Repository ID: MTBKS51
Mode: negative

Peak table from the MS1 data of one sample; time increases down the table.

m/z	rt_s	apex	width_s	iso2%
601.300	385	8.2e0	4	-
632.082	385	6.1e0	5	-
438.013	385	5.1e0	3	-
561.332	386	1.3e1	6	-
127.868	387	1.6e1	4	-
100.933	387	1.3e1	5	-
127.874	387	1.5e1	6	-
521.170	388	9.3e0	4	-
605.353	388	2.3e1	5	-
178.861	388	6.4e0	5	-
646.340	388	5.6e0	4	-
577.318	388	5.1e0	4	-
170.835	389	3.0e1	5	-
174.831	389	1.2e1	8	-
129.866	389	7.1e0	5	-
519.321	389	1.5e1	3	-
160.840	389	1.2e1	6	-
163.865	389	8.5e0	4	-
217.857	389	6.6e0	4	-
478.117	390	2.8e1	4	-
611.136	390	9.8e0	5	-
125.905	390	5.9e0	4	-
151.878	390	5.1e0	4	-
101.942	391	6.1e0	5	-
575.305	391	1.9e1	5	-
162.841	392	2.0e1	3	-
115.917	392	1.4e1	3	-
521.316	392	9.1e0	6	-
563.351	392	9.1e0	5	-
174.873	392	8.1e0	5	-
103.921	392	1.5e1	11	-
100.930	393	1.2e1	11	-
173.870	393	1.2e1	4	-
791.252	393	5.1e0	4	-
183.014	393	1.5e1	4	-
162.985	393	9.1e0	7	-
619.337	393	8.1e0	3	-
136.897	394	6.8e0	4	-
170.832	395	2.9e1	7	-
172.831	395	2.7e1	6	-
